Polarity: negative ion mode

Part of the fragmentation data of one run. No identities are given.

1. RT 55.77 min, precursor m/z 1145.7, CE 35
{"peakList": [[631.5,3],[857.2,4],[1041.1,100],[1041.9,5],[1080.9,6],[1081.6,17],[1098.2,21],[1099.4,16],[1121.1,4]]}

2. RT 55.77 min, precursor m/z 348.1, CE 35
{"peakList": [[207.0,100],[208.1,4],[290.8,40],[304.0,100],[305.1,8]]}

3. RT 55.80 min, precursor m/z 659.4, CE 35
{"peakList": [[599.3,100],[600.3,31]]}

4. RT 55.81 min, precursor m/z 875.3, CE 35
{"peakList": [[625.7,5],[668.0,10],[710.2,21],[727.8,100],[828.7,94]]}

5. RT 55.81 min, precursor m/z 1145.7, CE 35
{"peakList": [[581.1,3],[939.9,11],[1031.6,8],[1036.1,4],[1041.2,100],[1053.3,3],[1076.1,3],[1080.8,3],[1081.7,9],[1097.5,17],[1098.2,10],[1099.1,41],[1100.4,10]]}

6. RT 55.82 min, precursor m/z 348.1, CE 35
{"peakList": [[207.0,100],[208.0,4],[279.0,4],[290.9,42],[304.1,99],[305.2,7]]}

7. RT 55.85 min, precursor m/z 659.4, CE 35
{"peakList": [[599.3,100],[600.3,32]]}

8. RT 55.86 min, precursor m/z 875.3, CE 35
{"peakList": [[625.8,3],[668.0,10],[710.1,26],[727.8,100],[828.0,8],[828.7,78]]}

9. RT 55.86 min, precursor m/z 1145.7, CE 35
{"peakList": [[463.0,3],[608.3,5],[857.1,9],[904.2,4],[922.1,3],[923.9,4],[996.0,5],[1018.4,3],[1041.3,100],[1081.5,19],[1093.0,3],[1098.8,29],[1099.9,18],[1107.6,7]]}

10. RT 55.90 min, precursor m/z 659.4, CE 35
{"peakList": [[599.3,100],[600.3,34]]}

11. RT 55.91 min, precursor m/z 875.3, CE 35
{"peakList": [[625.7,4],[668.1,10],[710.1,22],[727.8,100],[828.7,83]]}

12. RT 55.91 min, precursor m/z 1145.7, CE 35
{"peakList": [[687.2,5],[834.1,4],[1010.1,3],[1041.2,100],[1041.9,7],[1081.4,25],[1097.5,15],[1098.6,38],[1099.2,7],[1102.5,8]]}

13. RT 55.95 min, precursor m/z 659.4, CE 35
{"peakList": [[599.3,100],[600.3,33]]}

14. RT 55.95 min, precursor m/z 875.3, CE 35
{"peakList": [[625.8,8],[668.1,11],[709.9,27],[727.3,12],[727.9,100],[828.7,98]]}

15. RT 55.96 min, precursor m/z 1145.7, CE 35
{"peakList": [[852.0,7],[857.5,5],[969.3,4],[992.3,4],[994.0,3],[1029.5,5],[1041.1,100],[1045.0,3],[1051.6,3],[1052.5,3],[1053.4,7],[1075.7,9],[1076.5,4],[1078.6,5],[1081.3,7],[1096.7,5],[1097.3,3],[1098.8,24],[1100.7,7],[1113.0,13],[1124.7,4],[1128.3,5]]}

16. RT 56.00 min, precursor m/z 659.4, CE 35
{"peakList": [[599.3,100],[600.3,39]]}

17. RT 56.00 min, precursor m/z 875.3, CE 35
{"peakList": [[625.8,4],[668.2,11],[710.1,26],[727.8,100],[828.1,15],[828.8,76],[856.9,5]]}

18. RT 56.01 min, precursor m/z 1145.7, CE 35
{"peakList": [[483.3,3],[524.7,6],[528.8,3],[857.5,6],[920.7,5],[948.6,5],[992.6,6],[1010.6,3],[1033.5,3],[1041.2,100],[1074.3,3],[1075.6,5],[1076.6,7],[1081.4,24],[1099.0,25],[1099.8,4],[1100.7,7],[1102.4,6],[1122.1,7],[1127.3,4]]}

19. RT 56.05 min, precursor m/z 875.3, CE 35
{"peakList": [[625.7,5],[668.2,10],[710.1,22],[727.8,100],[828.1,8],[828.7,77]]}

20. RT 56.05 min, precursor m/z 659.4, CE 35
{"peakList": [[599.3,100],[600.4,30]]}

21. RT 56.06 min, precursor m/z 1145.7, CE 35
{"peakList": [[531.0,6],[733.7,5],[836.1,4],[840.2,4],[857.2,6],[871.2,3],[920.8,4],[1002.2,5],[1032.0,5],[1041.1,100],[1075.7,7],[1081.5,37],[1085.6,4],[1089.0,11],[1097.8,19],[1098.8,53],[1099.5,6],[1125.3,8]]}

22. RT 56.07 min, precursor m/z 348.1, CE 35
{"peakList": [[207.0,99],[208.0,4],[278.9,3],[290.8,36],[304.0,100],[305.1,7]]}

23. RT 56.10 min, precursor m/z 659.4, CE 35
{"peakList": [[599.3,100],[600.3,32]]}

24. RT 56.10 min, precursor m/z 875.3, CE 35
{"peakList": [[625.6,5],[668.3,9],[709.9,25],[727.8,100],[828.2,18],[828.8,81]]}

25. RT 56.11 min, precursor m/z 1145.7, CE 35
{"peakList": [[635.6,4],[751.2,7],[810.9,4],[854.2,3],[857.2,3],[931.6,4],[936.4,4],[954.4,4],[957.5,3],[985.5,4],[1009.1,6],[1041.2,100],[1080.4,11],[1081.3,20],[1083.5,4],[1097.9,7],[1099.1,21],[1102.5,5],[1107.8,4],[1123.3,5]]}

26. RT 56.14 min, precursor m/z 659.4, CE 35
{"peakList": [[599.3,100],[600.3,35]]}

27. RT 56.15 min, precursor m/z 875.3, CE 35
{"peakList": [[625.7,4],[668.1,12],[710.1,19],[727.8,100],[828.7,90]]}

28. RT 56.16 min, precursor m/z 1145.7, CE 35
{"peakList": [[745.9,5],[857.4,4],[902.5,3],[992.5,4],[1040.2,5],[1041.3,100],[1052.4,3],[1081.4,11],[1098.8,41],[1099.6,5],[1100.2,6],[1110.4,6]]}

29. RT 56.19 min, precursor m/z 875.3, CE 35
{"peakList": [[625.6,5],[668.1,9],[710.0,25],[727.8,100],[828.7,89]]}

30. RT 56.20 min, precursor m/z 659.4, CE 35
{"peakList": [[589.9,3],[599.3,100],[600.3,35]]}

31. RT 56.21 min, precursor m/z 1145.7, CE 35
{"peakList": [[462.6,5],[464.1,4],[833.1,5],[857.3,16],[955.3,5],[992.4,4],[1000.7,3],[1007.2,4],[1041.2,100],[1052.5,8],[1079.3,7],[1081.3,16],[1085.3,3],[1097.5,5],[1098.5,29],[1099.3,20],[1113.3,4],[1128.2,3]]}

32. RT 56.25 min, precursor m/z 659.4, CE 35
{"peakList": [[599.3,100],[600.3,35]]}

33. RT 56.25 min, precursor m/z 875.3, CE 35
{"peakList": [[625.8,5],[668.2,12],[710.0,25],[727.2,12],[727.9,100],[828.2,21],[828.8,73]]}

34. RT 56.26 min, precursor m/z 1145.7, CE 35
{"peakList": [[857.3,6],[863.4,5],[878.7,5],[885.2,3],[925.0,4],[993.6,5],[1008.3,3],[1024.6,4],[1027.0,4],[1040.6,12],[1041.2,100],[1052.8,5],[1081.5,23],[1096.6,7],[1097.3,18],[1099.1,28],[1100.0,4],[1101.5,6],[1109.6,5],[1110.7,4],[1127.0,4]]}

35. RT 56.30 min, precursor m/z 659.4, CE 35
{"peakList": [[599.3,100],[600.3,33]]}

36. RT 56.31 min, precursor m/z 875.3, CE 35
{"peakList": [[625.7,3],[668.1,9],[710.0,23],[727.8,100],[828.7,86]]}

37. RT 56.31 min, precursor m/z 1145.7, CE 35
{"peakList": [[484.3,6],[497.6,5],[732.0,4],[805.5,5],[917.2,7],[939.3,15],[973.6,4],[1006.7,5],[1009.4,11],[1015.0,6],[1021.0,5],[1041.3,100],[1052.4,4],[1054.0,3],[1060.2,6],[1075.5,4],[1076.6,11],[1079.7,4],[1081.5,23],[1096.7,4],[1098.0,25],[1099.0,83]]}

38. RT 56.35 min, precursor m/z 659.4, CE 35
{"peakList": [[599.2,100],[600.3,34]]}

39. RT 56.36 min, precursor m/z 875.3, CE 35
{"peakList": [[625.8,4],[668.1,10],[710.1,24],[727.8,100],[828.0,13],[828.8,78]]}

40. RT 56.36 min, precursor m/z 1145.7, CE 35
{"peakList": [[646.0,4],[857.3,4],[871.0,3],[992.4,4],[1041.1,100],[1041.9,8],[1075.6,7],[1077.4,4],[1081.5,27],[1096.9,5],[1098.6,40],[1099.3,7],[1099.9,4],[1110.8,5],[1112.7,4],[1125.7,5],[1128.1,6]]}

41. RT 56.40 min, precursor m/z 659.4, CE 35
{"peakList": [[599.3,100],[600.3,34]]}

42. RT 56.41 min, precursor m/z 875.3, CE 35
{"peakList": [[625.7,5],[668.1,11],[710.1,22],[727.8,100],[828.3,27],[828.9,56]]}

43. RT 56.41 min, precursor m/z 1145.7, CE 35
{"peakList": [[857.5,4],[1039.3,4],[1040.7,3],[1041.4,100],[1063.2,5],[1076.3,6],[1081.0,18],[1081.9,12],[1095.9,13],[1097.7,20],[1098.7,89],[1099.7,15],[1105.8,4],[1127.2,5]]}

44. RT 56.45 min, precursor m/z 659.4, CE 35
{"peakList": [[599.3,100],[600.3,36]]}

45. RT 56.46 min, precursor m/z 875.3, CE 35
{"peakList": [[625.7,8],[668.2,13],[709.9,23],[727.3,11],[727.9,100],[828.0,10],[828.8,77]]}

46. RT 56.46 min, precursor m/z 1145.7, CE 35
{"peakList": [[857.6,6],[881.7,3],[924.9,7],[963.8,7],[975.8,5],[996.3,3],[1008.5,9],[1041.1,100],[1041.8,5],[1046.2,5],[1075.4,9],[1081.6,15],[1098.5,8],[1099.4,42],[1120.5,9],[1122.2,8]]}

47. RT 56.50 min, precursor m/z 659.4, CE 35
{"peakList": [[599.4,100],[600.4,33]]}

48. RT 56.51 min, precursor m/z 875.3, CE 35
{"peakList": [[626.0,4],[668.2,12],[710.0,33],[727.3,14],[727.9,100],[828.7,99]]}

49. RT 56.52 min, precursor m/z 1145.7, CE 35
{"peakList": [[369.7,5],[463.0,4],[668.1,6],[834.0,8],[857.4,4],[894.0,4],[924.0,3],[938.2,4],[992.1,6],[1030.0,4],[1040.7,6],[1041.3,100],[1081.1,3],[1081.7,10],[1097.0,4],[1097.6,5],[1099.3,37],[1099.9,6],[1127.6,9]]}

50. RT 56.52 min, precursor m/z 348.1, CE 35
{"peakList": [[206.9,93],[208.0,5],[278.8,3],[290.9,34],[304.0,100],[305.1,7]]}

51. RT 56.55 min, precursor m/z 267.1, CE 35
{"peakList": [[252.0,100],[253.0,18]]}

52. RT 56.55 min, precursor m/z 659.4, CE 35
{"peakList": [[599.3,100],[600.3,33]]}

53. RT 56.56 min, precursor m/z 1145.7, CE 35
{"peakList": [[590.4,5],[666.8,4],[788.1,4],[857.4,10],[959.4,3],[963.3,4],[990.8,3],[997.8,4],[1041.3,100],[1051.7,7],[1076.7,3],[1077.6,6],[1081.7,3],[1097.8,5],[1098.9,76],[1100.3,4],[1119.7,4]]}

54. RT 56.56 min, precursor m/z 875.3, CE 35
{"peakList": [[625.9,3],[668.2,11],[709.9,24],[727.3,11],[727.9,100],[828.7,94]]}

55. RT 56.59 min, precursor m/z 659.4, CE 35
{"peakList": [[590.0,3],[599.3,100],[600.4,36],[613.3,3]]}

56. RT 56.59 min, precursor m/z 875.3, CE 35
{"peakList": [[625.6,5],[668.1,11],[710.1,23],[727.2,10],[727.8,100],[828.2,17],[828.8,73]]}

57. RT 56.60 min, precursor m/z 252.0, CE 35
{"peakList": [[131.9,16],[194.9,11],[196.0,3],[207.9,74],[209.0,8],[222.9,100],[224.0,70],[225.0,7],[252.0,33]]}

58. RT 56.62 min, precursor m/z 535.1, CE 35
{"peakList": [[267.1,100]]}

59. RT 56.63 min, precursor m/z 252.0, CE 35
{"peakList": [[131.9,17],[195.1,9],[196.0,7],[208.0,80],[209.1,11],[223.0,100],[224.0,75],[225.0,10],[252.0,37]]}

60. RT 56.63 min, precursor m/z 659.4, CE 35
{"peakList": [[589.9,3],[599.3,100],[600.3,31]]}

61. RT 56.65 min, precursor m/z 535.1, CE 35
{"peakList": [[267.0,100]]}

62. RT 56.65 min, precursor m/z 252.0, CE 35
{"peakList": [[132.0,19],[195.0,11],[195.9,6],[208.0,76],[209.0,12],[223.0,100],[223.9,82],[225.0,8],[252.0,33]]}

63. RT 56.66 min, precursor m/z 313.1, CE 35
{"peakList": [[218.8,3],[243.8,4],[254.9,4],[267.1,100],[269.0,9],[294.9,4],[298.1,4],[311.3,4]]}
